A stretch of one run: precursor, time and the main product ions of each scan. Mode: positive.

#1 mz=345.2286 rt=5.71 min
m/z | 相対強度
226.217 | 85
227.219 | 8
240.235 | 38
241.236 | 100
242.230 | 3
242.240 | 8
244.868 | 3
266.840 | 4
267.070 | 4
298.146 | 4

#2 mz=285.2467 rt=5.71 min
m/z | 相対強度
240.233 | 100
241.238 | 11
244.997 | 7
246.944 | 3
270.171 | 2

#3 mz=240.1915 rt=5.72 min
m/z | 相対強度
156.009 | 49
183.172 | 42
199.999 | 100

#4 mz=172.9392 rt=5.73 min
m/z | 相対強度
152.065 | 5
155.011 | 6
157.071 | 6
158.003 | 100
169.850 | 4

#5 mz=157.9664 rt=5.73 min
m/z | 相対強度
156.978 | 3
157.006 | 1
157.051 | 3
157.079 | 3
157.089 | 4
157.103 | 3
158.003 | 37
158.096 | 100
158.123 | 1
158.153 | 46

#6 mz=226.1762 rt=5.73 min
m/z | 相対強度
151.149 | 11
175.147 | 100
176.149 | 12
184.989 | 8
186.957 | 25
193.158 | 60
193.169 | 11
194.165 | 5
211.171 | 47
212.177 | 5

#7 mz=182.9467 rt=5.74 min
m/z | 相対強度
151.076 | 100
151.086 | 51
159.970 | 64
161.065 | 70
163.076 | 64
180.014 | 66

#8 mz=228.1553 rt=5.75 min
m/z | 相対強度
151.148 | 16
158.961 | 6
175.147 | 100
176.150 | 10
186.957 | 17
193.159 | 66
194.168 | 8
210.187 | 10
211.167 | 49
211.179 | 11

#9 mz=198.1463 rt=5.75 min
m/z | 相対強度
155.962 | 4
155.973 | 11
156.966 | 5
156.982 | 2
158.002 | 100
158.155 | 9
158.962 | 54
159.007 | 3
160.055 | 3

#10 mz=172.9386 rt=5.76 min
m/z | 相対強度
153.995 | 3
157.975 | 4
158.003 | 100
158.118 | 8
159.118 | 3

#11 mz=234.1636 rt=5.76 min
m/z | 相対強度
154.967 | 51
155.971 | 63
193.125 | 13
193.132 | 17
193.931 | 21
194.953 | 100
194.998 | 12
195.914 | 19
195.993 | 11
217.194 | 11

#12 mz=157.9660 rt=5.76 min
m/z | 相対強度
157.058 | 2
157.067 | 2
157.083 | 1
157.099 | 4
157.172 | 1
158.003 | 37
158.038 | 2
158.096 | 100
158.132 | 1
158.152 | 59

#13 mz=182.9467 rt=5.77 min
m/z | 相対強度
155.083 | 80
163.069 | 100
165.169 | 62

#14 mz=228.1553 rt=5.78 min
m/z | 相対強度
161.130 | 5
175.149 | 62
186.956 | 28
186.985 | 6
189.976 | 5
191.124 | 100
193.162 | 28
194.159 | 4
207.133 | 15
211.171 | 26

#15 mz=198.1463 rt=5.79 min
m/z | 相対強度
155.968 | 9
155.976 | 13
156.971 | 8
156.980 | 3
158.002 | 100
158.156 | 6
158.961 | 83
159.006 | 7
159.022 | 3
160.052 | 4

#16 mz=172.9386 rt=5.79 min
m/z | 相対強度
151.037 | 7
154.984 | 7
156.057 | 12
158.001 | 100
158.109 | 8
159.102 | 14
161.173 | 8

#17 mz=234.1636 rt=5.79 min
m/z | 相対強度
154.965 | 74
155.970 | 31
155.978 | 21
155.983 | 9
193.149 | 11
193.933 | 26
194.954 | 100
195.000 | 10
196.171 | 36
197.169 | 10

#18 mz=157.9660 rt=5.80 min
m/z | 相対強度
156.998 | 1
157.069 | 1
157.090 | 3
157.104 | 2
158.002 | 30
158.075 | 1
158.096 | 62
158.154 | 100

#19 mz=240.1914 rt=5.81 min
m/z | 相対強度
199.109 | 49
199.998 | 100

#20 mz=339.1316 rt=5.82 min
m/z | 相対強度
240.232 | 100
301.076 | 10

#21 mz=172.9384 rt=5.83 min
m/z | 相対強度
156.053 | 4
157.010 | 4
158.002 | 100
168.850 | 7
170.806 | 9
170.845 | 4

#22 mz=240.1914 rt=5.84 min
m/z | 相対強度
156.009 | 43
160.960 | 12
180.089 | 23
183.168 | 22
200.000 | 100
200.042 | 13
201.966 | 17
223.173 | 16
240.193 | 25

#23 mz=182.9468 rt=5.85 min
m/z | 相対強度
153.957 | 60
154.971 | 62
157.148 | 100
158.070 | 71
165.056 | 96
166.062 | 98
168.150 | 58
169.034 | 58

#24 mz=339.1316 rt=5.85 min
m/z | 相対強度
240.233 | 100
301.078 | 39
301.140 | 3
302.077 | 7

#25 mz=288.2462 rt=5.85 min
m/z | 相対強度
206.919 | 44
208.885 | 42
226.252 | 32
230.222 | 33
246.202 | 100
246.211 | 96
247.890 | 56
247.934 | 43
250.176 | 64
251.048 | 32

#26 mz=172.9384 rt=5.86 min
m/z | 相対強度
152.091 | 8
154.093 | 9
157.103 | 9
157.996 | 25
158.004 | 100
158.081 | 12
159.112 | 14
160.109 | 9
168.863 | 15
169.880 | 14

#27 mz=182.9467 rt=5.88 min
m/z | 相対強度
154.103 | 45
162.035 | 100
162.099 | 66
168.107 | 76

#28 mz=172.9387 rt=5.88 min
m/z | 相対強度
149.984 | 5
154.007 | 7
155.092 | 7
157.997 | 34
158.004 | 100
168.043 | 5
170.839 | 8

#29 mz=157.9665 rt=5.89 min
m/z | 相対強度
156.992 | 1
157.098 | 1
158.002 | 13
158.096 | 43
158.153 | 100

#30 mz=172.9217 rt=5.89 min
m/z | 相対強度
153.090 | 8
154.063 | 14
154.078 | 11
155.060 | 12
155.150 | 14
156.011 | 9
158.002 | 100
158.106 | 8
159.007 | 8
160.107 | 9

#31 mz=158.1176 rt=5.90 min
m/z | 相対強度
155.023 | 100

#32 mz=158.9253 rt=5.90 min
m/z | 相対強度
157.088 | 100

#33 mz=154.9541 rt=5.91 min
m/z | 相対強度
154.038 | 8
154.063 | 15
154.082 | 14
154.105 | 9
154.158 | 14
154.989 | 100
155.067 | 9
155.091 | 36
155.148 | 18
155.201 | 8

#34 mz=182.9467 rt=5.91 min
m/z | 相対強度
151.068 | 59
151.076 | 73
155.088 | 63
167.036 | 71
167.070 | 73
168.933 | 100
179.997 | 76
180.828 | 66

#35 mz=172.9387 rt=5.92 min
m/z | 相対強度
153.993 | 5
156.973 | 6
158.002 | 100
158.878 | 5
159.104 | 5
169.130 | 7

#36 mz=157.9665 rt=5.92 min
m/z | 相対強度
155.192 | 100

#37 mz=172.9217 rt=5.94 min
m/z | 相対強度
157.102 | 11
157.182 | 6
157.973 | 5
158.000 | 100
158.010 | 36
158.089 | 7
158.999 | 9
159.074 | 7
159.105 | 5

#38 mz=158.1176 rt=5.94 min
m/z | 相対強度
156.083 | 100
156.188 | 53
158.115 | 61

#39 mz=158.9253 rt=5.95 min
m/z | 相対強度
157.998 | 13
158.007 | 16
158.027 | 3
158.096 | 87
158.153 | 100
159.080 | 4
159.101 | 8
159.118 | 6
159.157 | 10
159.164 | 3

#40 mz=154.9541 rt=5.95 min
m/z | 相対強度
153.954 | 13
153.960 | 10
153.997 | 10
154.020 | 9
154.070 | 19
154.126 | 10
154.990 | 100
155.090 | 48
155.106 | 17
155.130 | 20

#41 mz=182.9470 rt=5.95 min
m/z | 相対強度
162.093 | 100
163.050 | 35
165.070 | 40
165.990 | 79

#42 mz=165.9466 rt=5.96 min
m/z | 相対強度
155.973 | 100

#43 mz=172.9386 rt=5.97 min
m/z | 相対強度
149.990 | 4
154.972 | 4
155.065 | 3
158.003 | 100
158.082 | 3
158.096 | 3
158.970 | 4

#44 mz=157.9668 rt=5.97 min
m/z | 相対強度
155.100 | 68
156.076 | 100

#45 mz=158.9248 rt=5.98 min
m/z | 相対強度
155.032 | 100
157.087 | 95

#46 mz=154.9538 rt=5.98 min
m/z | 相対強度
153.051 | 100

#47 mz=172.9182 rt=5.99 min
m/z | 相対強度
151.990 | 6
153.052 | 8
154.006 | 8
158.003 | 100
158.088 | 6
158.100 | 8
159.119 | 7
168.811 | 7

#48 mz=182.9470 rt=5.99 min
m/z | 相対強度
150.006 | 65
153.012 | 67
153.869 | 65
155.086 | 100
165.038 | 52
168.084 | 54
171.966 | 67

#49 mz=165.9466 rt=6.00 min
m/z | 相対強度
155.973 | 100

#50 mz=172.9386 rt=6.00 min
m/z | 相対強度
154.998 | 4
155.065 | 4
158.001 | 100
159.101 | 4

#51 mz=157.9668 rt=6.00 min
m/z | 相対強度
151.187 | 100

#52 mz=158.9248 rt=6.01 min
m/z | 相対強度
157.056 | 100

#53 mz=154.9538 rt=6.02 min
m/z | 相対強度
153.958 | 47
154.010 | 81
154.072 | 66
154.993 | 78
155.004 | 39
155.072 | 100
155.084 | 65
155.091 | 66
155.126 | 64
155.154 | 93

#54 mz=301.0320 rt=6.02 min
m/z | 相対強度
172.860 | 26
172.869 | 37
182.123 | 33
217.861 | 36
256.263 | 29
258.889 | 33
259.878 | 30
262.867 | 62
268.264 | 26
286.274 | 100

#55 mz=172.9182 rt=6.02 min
m/z | 相対強度
153.088 | 6
155.006 | 5
155.072 | 10
155.084 | 8
157.092 | 6
158.002 | 100
159.098 | 9

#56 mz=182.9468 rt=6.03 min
m/z | 相対強度
155.094 | 100
165.098 | 62

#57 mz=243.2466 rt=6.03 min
m/z | 相対強度
242.284 | 100
243.287 | 26

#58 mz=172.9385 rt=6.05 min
m/z | 相対強度
155.054 | 4
155.070 | 4
155.076 | 3
157.102 | 4
158.002 | 100
158.127 | 6
159.071 | 6
159.081 | 4
159.097 | 6

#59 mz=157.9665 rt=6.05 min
m/z | 相対強度
155.171 | 100

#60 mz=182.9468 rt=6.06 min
m/z | 相対強度
155.011 | 100
158.967 | 90
162.072 | 80
165.058 | 78

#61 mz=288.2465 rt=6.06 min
m/z | 相対強度
173.088 | 69
200.086 | 60
213.116 | 64
228.012 | 75
231.988 | 100
247.065 | 96
247.909 | 87
249.056 | 86
250.076 | 71
270.282 | 84

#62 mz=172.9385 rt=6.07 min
m/z | 相対強度
151.016 | 5
153.986 | 5
154.044 | 6
155.088 | 8
156.970 | 6
157.090 | 6
158.001 | 100
159.105 | 5
169.837 | 9
171.041 | 8

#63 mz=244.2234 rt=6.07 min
m/z | 相対強度
158.963 | 46
186.103 | 100
186.111 | 53
201.989 | 36
205.993 | 36
206.181 | 48
206.192 | 60
206.916 | 48
207.031 | 31
226.268 | 36

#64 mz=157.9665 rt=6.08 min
m/z | 相対強度
157.003 | 1
157.060 | 4
157.073 | 1
157.083 | 1
157.096 | 3
157.104 | 2
158.003 | 34
158.075 | 1
158.097 | 100
158.153 | 67

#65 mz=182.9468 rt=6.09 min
m/z | 相対強度
153.986 | 100
155.088 | 42
180.974 | 32

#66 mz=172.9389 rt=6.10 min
m/z | 相対強度
154.097 | 19
155.956 | 7
158.002 | 100
159.001 | 8
159.007 | 6
160.100 | 6
168.148 | 9
169.131 | 6

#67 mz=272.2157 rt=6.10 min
m/z | 相対強度
173.013 | 80
189.969 | 100
189.979 | 72
193.914 | 41
202.936 | 38
230.249 | 75
231.937 | 40
233.120 | 60
234.207 | 64
234.866 | 37

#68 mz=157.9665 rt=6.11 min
m/z | 相対強度
151.970 | 100

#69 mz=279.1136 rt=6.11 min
m/z | 相対強度
195.909 | 76
200.002 | 34
201.049 | 78
213.891 | 62
238.978 | 37
240.975 | 35
241.885 | 100

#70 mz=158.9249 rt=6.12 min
m/z | 相対強度
158.002 | 61
158.096 | 100
158.155 | 67
158.963 | 2
159.019 | 4
159.089 | 4
159.097 | 10
159.106 | 5
159.117 | 5
159.156 | 6

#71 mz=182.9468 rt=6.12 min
m/z | 相対強度
151.072 | 90
151.080 | 77
152.073 | 65
155.101 | 65
156.989 | 100
165.068 | 57
166.100 | 60

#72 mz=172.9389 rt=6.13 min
m/z | 相対強度
154.968 | 8
155.087 | 11
155.975 | 8
156.006 | 13
158.002 | 100
158.011 | 29
158.962 | 6
159.005 | 6
159.116 | 6
164.983 | 6

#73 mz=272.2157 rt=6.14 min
m/z | 相対強度
172.011 | 47
187.046 | 49
189.976 | 100
190.944 | 49
193.917 | 44
200.158 | 54
230.246 | 74
231.022 | 44
231.920 | 40
245.167 | 51

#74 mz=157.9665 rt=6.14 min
m/z | 相対強度
157.042 | 1
157.065 | 2
157.099 | 7
157.112 | 2
157.125 | 1
157.182 | 1
158.003 | 30
158.096 | 100
158.120 | 2
158.154 | 65

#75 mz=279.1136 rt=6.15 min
m/z | 相対強度
195.915 | 60
201.045 | 100
213.892 | 40
238.981 | 37
240.972 | 35
240.984 | 33
241.882 | 58

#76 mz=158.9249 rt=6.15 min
m/z | 相対強度
157.999 | 15
158.006 | 9
158.097 | 100
158.154 | 50
159.015 | 2
159.087 | 5
159.099 | 7
159.114 | 10
159.151 | 3
159.161 | 4

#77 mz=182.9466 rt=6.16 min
m/z | 相対強度
151.031 | 40
151.074 | 79
151.975 | 100
165.990 | 79
172.025 | 95
179.996 | 58

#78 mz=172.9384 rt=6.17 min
m/z | 相対強度
158.004 | 100

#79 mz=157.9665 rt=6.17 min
m/z | 相対強度
156.989 | 1
157.057 | 1
157.082 | 2
157.102 | 5
157.981 | 1
158.003 | 42
158.059 | 1
158.096 | 100
158.154 | 52

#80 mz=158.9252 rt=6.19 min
m/z | 相対強度
156.131 | 100

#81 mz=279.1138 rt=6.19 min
m/z | 相対強度
195.914 | 63
201.048 | 46
201.057 | 22
213.890 | 21
236.177 | 100
238.981 | 15
239.141 | 20
241.876 | 26
241.886 | 59

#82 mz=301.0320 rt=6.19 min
m/z | 相対強度
170.862 | 17
217.854 | 22
217.863 | 48
259.906 | 19
260.005 | 29
260.997 | 31
262.138 | 63
262.150 | 100
262.851 | 31
263.149 | 33

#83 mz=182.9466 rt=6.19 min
m/z | 相対強度
153.008 | 66
155.088 | 42
165.112 | 100

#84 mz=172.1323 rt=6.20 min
m/z | 相対強度
156.101 | 6
157.993 | 27
158.002 | 100
158.093 | 6
159.106 | 7
159.112 | 13

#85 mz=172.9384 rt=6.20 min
m/z | 相対強度
155.077 | 6
155.102 | 6
158.001 | 100
158.090 | 12
159.078 | 6
159.104 | 6

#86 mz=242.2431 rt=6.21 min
m/z | 相対強度
151.113 | 37
160.948 | 32
161.136 | 20
203.105 | 100
226.174 | 16
226.188 | 16
227.162 | 15

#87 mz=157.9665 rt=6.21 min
m/z | 相対強度
156.993 | 2
157.024 | 1
157.059 | 2
157.084 | 4
157.102 | 3
157.993 | 8
158.003 | 32
158.033 | 1
158.095 | 100
158.154 | 48

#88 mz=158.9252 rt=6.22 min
m/z | 相対強度
155.028 | 100

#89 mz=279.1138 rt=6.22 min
m/z | 相対強度
195.907 | 5
201.038 | 6
201.049 | 10
233.156 | 4
235.169 | 13
236.174 | 100
237.167 | 5
238.977 | 13
239.150 | 6
241.885 | 14

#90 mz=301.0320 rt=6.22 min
m/z | 相対強度
218.868 | 6
219.892 | 6
219.910 | 10
229.153 | 7
259.183 | 11
260.011 | 10
260.035 | 6
262.147 | 100
262.872 | 7
263.149 | 11

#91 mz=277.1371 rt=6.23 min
m/z | 相対強度
195.911 | 5
235.169 | 100
236.171 | 12

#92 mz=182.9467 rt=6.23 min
m/z | 相対強度
151.075 | 100
166.053 | 43
166.988 | 50
167.017 | 58
177.054 | 47

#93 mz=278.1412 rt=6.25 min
m/z | 相対強度
195.910 | 47
201.047 | 21
208.157 | 61
209.153 | 20
218.924 | 7
235.172 | 100
236.169 | 8
236.938 | 8
238.987 | 7
240.980 | 8

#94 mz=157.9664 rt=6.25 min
m/z | 相対強度
156.969 | 1
157.087 | 10
157.102 | 2
157.125 | 1
157.998 | 17
158.007 | 17
158.095 | 100
158.119 | 1
158.125 | 1
158.153 | 41

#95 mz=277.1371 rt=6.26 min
m/z | 相対強度
194.952 | 18
195.910 | 48
195.918 | 29
201.048 | 41
208.156 | 43
235.168 | 100
235.179 | 33
236.158 | 16
236.176 | 25
238.979 | 19

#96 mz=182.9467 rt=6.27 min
m/z | 相対強度
154.081 | 28
155.082 | 23
155.092 | 100

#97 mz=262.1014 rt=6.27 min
m/z | 相対強度
184.017 | 26
184.027 | 57
184.037 | 27
191.933 | 27
203.102 | 28
222.029 | 34
222.965 | 33
223.122 | 29
223.172 | 62
223.909 | 100

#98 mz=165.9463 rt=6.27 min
m/z | 相対強度
155.975 | 100

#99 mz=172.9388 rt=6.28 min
m/z | 相対強度
154.000 | 13
155.101 | 11
157.993 | 27
158.004 | 100
159.004 | 10
159.102 | 27
170.087 | 11
170.843 | 16

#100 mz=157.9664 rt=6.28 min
m/z | 相対強度
157.015 | 2
157.068 | 2
157.078 | 2
157.088 | 3
157.095 | 2
157.121 | 2
158.003 | 32
158.074 | 3
158.096 | 100
158.154 | 53

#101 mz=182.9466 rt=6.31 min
m/z | 相対強度
151.071 | 51
151.086 | 100
154.100 | 70
158.968 | 60
159.043 | 60
165.052 | 83
165.078 | 85

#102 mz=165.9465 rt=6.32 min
m/z | 相対強度
155.976 | 100

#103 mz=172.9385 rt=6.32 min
m/z | 相対強度
156.058 | 10
156.105 | 9
157.069 | 8
157.077 | 41
157.109 | 9
158.001 | 100
158.010 | 72
159.101 | 11
159.122 | 8

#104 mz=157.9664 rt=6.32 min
m/z | 相対強度
156.973 | 1
157.008 | 1
157.047 | 2
157.084 | 3
157.109 | 1
157.168 | 1
158.000 | 15
158.007 | 12
158.095 | 100
158.153 | 40

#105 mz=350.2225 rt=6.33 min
m/z | 相対強度
166.169 | 38
187.077 | 25
196.130 | 32
196.140 | 58
230.872 | 25
267.863 | 29
271.832 | 100
293.897 | 43
311.169 | 67
311.885 | 21

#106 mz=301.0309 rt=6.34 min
m/z | 相対強度
172.008 | 39
190.870 | 27
203.147 | 28
217.857 | 25
221.893 | 27
240.235 | 38
282.278 | 100
282.339 | 31
284.289 | 37
284.305 | 51

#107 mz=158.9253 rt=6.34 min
m/z | 相対強度
155.990 | 95
157.099 | 100

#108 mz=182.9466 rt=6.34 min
m/z | 相対強度
151.079 | 65
153.096 | 63
155.059 | 100
167.146 | 100
181.099 | 59

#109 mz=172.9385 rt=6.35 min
m/z | 相対強度
154.121 | 30
154.991 | 16
157.977 | 14
157.997 | 100
158.007 | 41
159.115 | 17
168.173 | 14

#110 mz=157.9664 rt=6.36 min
m/z | 相対強度
156.023 | 100

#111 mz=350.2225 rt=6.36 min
m/z | 相対強度
175.134 | 75
177.057 | 39
196.130 | 41
222.032 | 40
223.105 | 40
239.870 | 53
269.017 | 40
270.887 | 44
309.196 | 44
311.130 | 100

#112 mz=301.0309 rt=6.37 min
m/z | 相対強度
172.867 | 50
218.866 | 58
219.938 | 35
220.907 | 31
231.090 | 51
255.018 | 63
262.854 | 72
282.279 | 100
283.287 | 63
284.297 | 56

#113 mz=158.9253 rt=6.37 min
m/z | 相対強度
156.091 | 100
156.127 | 73

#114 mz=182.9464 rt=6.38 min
m/z | 相対強度
150.083 | 72
155.089 | 79
155.987 | 100
163.041 | 62
164.168 | 100
165.991 | 69
168.142 | 74
171.061 | 90
176.939 | 62

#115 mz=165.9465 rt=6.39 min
m/z | 相対強度
155.972 | 100

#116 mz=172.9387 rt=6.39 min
m/z | 相対強度
155.030 | 7
155.089 | 6
157.091 | 7
157.993 | 15
158.004 | 100
159.009 | 11
159.102 | 21
161.090 | 6
164.108 | 7

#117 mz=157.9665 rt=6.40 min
m/z | 相対強度
156.079 | 100

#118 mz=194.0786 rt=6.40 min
m/z | 相対強度
151.980 | 65
153.960 | 33
153.973 | 15
153.984 | 17
154.967 | 77
154.991 | 40
155.963 | 36
155.975 | 100
156.970 | 15
178.992 | 14

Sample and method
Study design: Eelgrass (Zostera marina) leaf surface and whole tissue metabolites were compared across extraction methods by LC-MS/MS to understand chemical defence against epiphytic yeasts. Surface extracts were obtained by C18 adsorption or isopropanol dipping, and whole leaf extracts by methanol extraction before and after surface removal.
Sample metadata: method: UPLC-QTOF DDA MS/MS, 1 uL injection; run type: blank
Project: Zostera 171106 CDWpeak 150-1200mz
